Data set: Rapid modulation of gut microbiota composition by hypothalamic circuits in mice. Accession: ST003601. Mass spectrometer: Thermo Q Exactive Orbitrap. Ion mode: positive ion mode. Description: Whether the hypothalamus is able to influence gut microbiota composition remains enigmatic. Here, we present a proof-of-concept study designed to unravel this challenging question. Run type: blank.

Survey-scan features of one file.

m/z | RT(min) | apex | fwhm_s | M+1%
144.1131 | 12.89 | 7.2e4 | 13 | -
126.1025 | 12.89 | 6.5e4 | 19 | -
172.1079 | 12.89 | 6.4e4 | 23 | -
161.0921 | 12.89 | 6.4e4 | 13 | -
158.0925 | 12.89 | 6.0e4 | 19 | -
187.1077 | 12.89 | 5.8e4 | 16 | -
173.1286 | 12.89 | 5.6e4 | 19 | -
175.1077 | 12.89 | 4.9e4 | 35 | -
170.1287 | 12.89 | 4.6e4 | 22 | -
162.1124 | 12.89 | 4.6e4 | 26 | -
186.1237 | 12.89 | 4.5e4 | 13 | -
180.1131 | 12.89 | 3.6e4 | 32 | -
183.1128 | 12.89 | 3.5e4 | 35 | -
105.0659 | 12.89 | 3.0e4 | 99 | -
185.0920 | 12.89 | 2.7e4 | 67 | -
133.0609 | 12.89 | 2.6e4 | 125 | -
193.9736 | 12.89 | 2.6e4 | 177 | -
159.0765 | 12.89 | 2.6e4 | 116 | -
132.0848 | 12.89 | 2.5e4 | 68 | -
126.0549 | 12.89 | 2.4e4 | 129 | -
91.0290 | 12.89 | 2.3e4 | 432 | -
166.1074 | 12.89 | 2.2e4 | 45 | -
132.0767 | 12.89 | 2.1e4 | 64 | -
199.1440 | 12.89 | 2.0e4 | 29 | -
115.0947 | 12.89 | 2.0e4 | 26 | -
81.0648 | 12.95 | 4.7e4 | 26 | -
133.0195 | 12.95 | 3.6e4 | 19 | -
112.1120 | 12.95 | 1.7e4 | 35 | -
89.0686 | 13.00 | 2.0e5 | 23 | -
165.1022 | 13.00 | 1.6e4 | 61 | -
308.8610 | 13.00 | 1.5e4 | 26 | -
141.9582 | 13.05 | 1.0e5 | 232 | -
199.9171 | 13.05 | 3.7e4 | 235 | -
311.8553 | 13.05 | 1.9e4 | 64 | -
172.9143 | 13.05 | 1.5e4 | 23 | -
126.0775 | 13.05 | 1.3e4 | 23 | -
97.9684 | 13.11 | 1.9e4 | 45 | -
69.0449 | 13.16 | 1.3e5 | 55 | -
82.0527 | 13.16 | 6.9e4 | 51 | -
157.0059 | 13.16 | 3.6e4 | 45 | -
327.2009 | 13.16 | 1.6e4 | 68 | -
122.0581 | 13.16 | 1.4e4 | 64 | -
138.9534 | 13.16 | 1.4e4 | 32 | -
249.9149 | 13.16 | 1.0e4 | 19 | -
60.0811 | 13.22 | 2.7e5 | 36 | -
165.9254 | 13.22 | 1.5e5 | 181 | -
354.9315 | 13.22 | 1.9e4 | 26 | -
110.5218 | 13.22 | 1.8e4 | 52 | -
200.9739 | 13.22 | 1.7e4 | 26 | -
219.9439 | 13.22 | 1.7e4 | 71 | -
144.0655 | 13.22 | 1.7e4 | 32 | -
102.0339 | 13.22 | 1.3e4 | 36 | -
105.0711 | 13.22 | 1.1e4 | 36 | -
134.0634 | 13.32 | 1.2e5 | 36 | -
250.9724 | 13.32 | 8.1e4 | 296 | -
226.9360 | 13.32 | 5.5e4 | 667 | -
240.9435 | 13.32 | 5.4e4 | 132 | -
136.0617 | 13.32 | 3.9e4 | 68 | -
105.0386 | 13.32 | 2.9e4 | 29 | -
301.2047 | 13.32 | 2.4e4 | 64 | -
253.8968 | 13.32 | 2.4e4 | 177 | -
80.9930 | 13.32 | 1.6e4 | 26 | -
100.0504 | 13.32 | 1.2e4 | 26 | -
82.9449 | 13.38 | 6.2e4 | 329 | -
81.0258 | 13.38 | 4.3e4 | 35 | -
84.0442 | 13.38 | 3.1e4 | 29 | -
223.8839 | 13.38 | 2.8e4 | 184 | -
74.0947 | 13.38 | 2.4e4 | 29 | -
144.1747 | 13.38 | 1.9e4 | 65 | -
82.0470 | 13.38 | 1.8e4 | 61 | -
162.9069 | 13.38 | 1.6e4 | 23 | -
136.0758 | 13.38 | 1.6e4 | 39 | -
133.1052 | 13.38 | 1.3e4 | 26 | -
261.1308 | 13.38 | 1.3e4 | 23 | -
241.9260 | 13.38 | 1.1e4 | 19 | -
82.0526 | 13.43 | 6.4e4 | 35 | -
80.9480 | 13.49 | 1.9e5 | 354 | -
81.0647 | 13.49 | 4.7e4 | 29 | -
252.8998 | 13.49 | 2.8e4 | 190 | -
95.0361 | 13.49 | 1.7e4 | 42 | -
248.9566 | 13.49 | 1.6e4 | 35 | -
114.1278 | 13.49 | 1.6e4 | 13 | -
208.0815 | 13.49 | 1.6e4 | 19 | -
160.1332 | 13.49 | 1.5e4 | 42 | -
351.8540 | 13.49 | 1.5e4 | 26 | -
149.0822 | 13.49 | 1.5e4 | 61 | -
64.0023 | 13.49 | 1.5e4 | 126 | -
130.1087 | 13.59 | 6.0e4 | 26 | -
96.9218 | 13.59 | 3.5e4 | 216 | -
100.0719 | 13.59 | 3.2e4 | 35 | -
183.8966 | 13.59 | 1.9e4 | 29 | -
243.0020 | 13.59 | 1.6e4 | 19 | -
159.1572 | 13.59 | 1.3e4 | 65 | -
60.0447 | 13.65 | 2.6e5 | 45 | -
250.9028 | 13.65 | 7.1e4 | 177 | -
348.0699 | 13.65 | 4.1e4 | 187 | -
190.0199 | 13.65 | 1.6e4 | 55 | -
250.9223 | 13.65 | 1.6e4 | 55 | -
185.1285 | 13.65 | 1.6e4 | 35 | -
180.1130 | 13.65 | 1.6e4 | 68 | -
133.9824 | 13.65 | 1.5e4 | 87 | -
328.8452 | 13.65 | 1.5e4 | 16 | -
183.9820 | 13.65 | 1.4e4 | 19 | -
148.0605 | 13.65 | 1.3e4 | 29 | -
393.2087 | 13.65 | 1.3e4 | 68 | -
119.0896 | 13.65 | 1.3e4 | 29 | -
138.0581 | 13.70 | 1.8e5 | 32 | -
110.0200 | 13.70 | 1.4e5 | 293 | -
83.0798 | 13.70 | 7.4e4 | 19 | -
120.0476 | 13.70 | 4.0e4 | 26 | -
88.0506 | 13.70 | 1.4e4 | 61 | -
158.0811 | 13.76 | 1.3e4 | 74 | -
356.0757 | 13.81 | 4.2e4 | 23 | -
240.1440 | 13.81 | 1.6e4 | 55 | -
80.0496 | 13.86 | 1.2e5 | 113 | -
89.0709 | 13.86 | 1.0e5 | 68 | -
378.0571 | 13.86 | 1.7e4 | 29 | -
370.0519 | 13.86 | 1.6e4 | 52 | -
150.0913 | 13.86 | 1.6e4 | 77 | -
232.9118 | 13.86 | 1.6e4 | 32 | -
122.0600 | 13.86 | 1.6e4 | 29 | -
100.1025 | 13.86 | 1.1e4 | 71 | -
102.0799 | 13.86 | 1.0e4 | 19 | -
134.0634 | 13.92 | 1.4e5 | 39 | -
215.1253 | 13.92 | 2.7e4 | 129 | -
251.9563 | 13.92 | 1.9e4 | 45 | -
184.1080 | 13.92 | 1.8e4 | 90 | -
153.0659 | 13.92 | 1.7e4 | 23 | -
250.1775 | 13.92 | 1.7e4 | 35 | -
82.0653 | 13.92 | 1.6e4 | 29 | -
341.9232 | 13.92 | 1.5e4 | 32 | -
222.1123 | 13.92 | 1.3e4 | 55 | -
114.1278 | 13.92 | 1.2e4 | 16 | -
60.0811 | 13.97 | 2.9e5 | 32 | -
136.0617 | 13.97 | 4.2e4 | 32 | -
150.1278 | 13.97 | 1.7e4 | 90 | -
196.0168 | 13.97 | 1.5e4 | 139 | -
174.9927 | 13.97 | 1.4e4 | 39 | -
65.0193 | 14.02 | 1.3e5 | 65 | -
83.0728 | 14.02 | 2.3e4 | 126 | -
208.9490 | 14.02 | 1.7e4 | 58 | -
115.0947 | 14.02 | 1.6e4 | 29 | -
338.8742 | 14.02 | 1.6e4 | 19 | -
170.1175 | 14.02 | 1.6e4 | 84 | -
110.5218 | 14.02 | 1.4e4 | 32 | -
134.0964 | 14.02 | 1.3e4 | 26 | -
212.0950 | 14.08 | 2.0e4 | 155 | -
225.2073 | 14.08 | 1.1e4 | 48 | -
82.0526 | 14.13 | 6.3e4 | 19 | -
223.9616 | 14.13 | 4.3e4 | 155 | -
335.8799 | 14.13 | 2.7e4 | 132 | -
242.9406 | 14.13 | 2.3e4 | 90 | -
154.1226 | 14.13 | 1.5e4 | 61 | -
287.8884 | 14.13 | 1.3e4 | 39 | -
83.0806 | 14.19 | 1.7e5 | 77 | -
69.0449 | 14.19 | 1.5e5 | 65 | -
167.9224 | 14.19 | 4.7e4 | 267 | -
132.0555 | 14.19 | 1.9e4 | 94 | -
148.0868 | 14.19 | 1.8e4 | 36 | -
118.1225 | 14.19 | 1.8e4 | 97 | -
171.1379 | 14.19 | 1.7e4 | 87 | -
153.0110 | 14.19 | 1.6e4 | 94 | -
114.0743 | 14.19 | 1.5e4 | 35 | -
211.9465 | 14.19 | 1.4e4 | 23 | -
171.0627 | 14.19 | 1.4e4 | 48 | -
149.9968 | 14.19 | 1.3e4 | 29 | -
81.0355 | 14.19 | 1.3e4 | 26 | -
105.0712 | 14.19 | 1.2e4 | 39 | -
226.9748 | 14.24 | 1.6e4 | 29 | -
208.1332 | 14.29 | 1.4e4 | 19 | -
82.0526 | 14.35 | 4.9e4 | 13 | -
207.9506 | 14.35 | 1.5e4 | 26 | -
198.9784 | 14.40 | 1.3e4 | 32 | -
188.1281 | 14.40 | 1.2e4 | 32 | -
96.0638 | 14.45 | 3.2e5 | 29 | 3
64.0182 | 14.45 | 2.1e4 | 26 | -
318.8866 | 14.45 | 1.6e4 | 16 | -
190.0198 | 14.45 | 1.6e4 | 32 | -
170.1540 | 14.45 | 1.2e4 | 26 | -
90.0913 | 14.51 | 3.0e5 | 19 | -
159.0764 | 14.51 | 1.8e4 | 19 | -
137.9873 | 14.51 | 1.5e4 | 87 | -
187.1077 | 14.51 | 1.4e4 | 26 | -
82.0526 | 14.56 | 5.6e4 | 13 | -
100.0722 | 14.56 | 3.4e4 | 61 | -
228.0074 | 14.56 | 2.8e4 | 23 | -
206.0552 | 14.56 | 2.8e4 | 206 | -
311.9134 | 14.56 | 2.0e4 | 136 | -
232.9118 | 14.56 | 1.9e4 | 19 | -
284.8946 | 14.56 | 1.8e4 | 42 | -
197.9800 | 14.56 | 1.8e4 | 78 | -
153.0110 | 14.56 | 1.8e4 | 190 | -
158.9483 | 14.56 | 1.6e4 | 36 | -
156.0655 | 14.56 | 1.1e4 | 23 | -
105.0135 | 14.56 | 1.1e4 | 26 | -
134.0634 | 14.62 | 1.7e5 | 39 | -
299.1825 | 14.62 | 4.5e4 | 194 | -
95.0650 | 14.62 | 2.2e4 | 61 | -
184.9331 | 14.62 | 2.0e4 | 26 | -
150.1025 | 14.62 | 1.8e4 | 81 | -
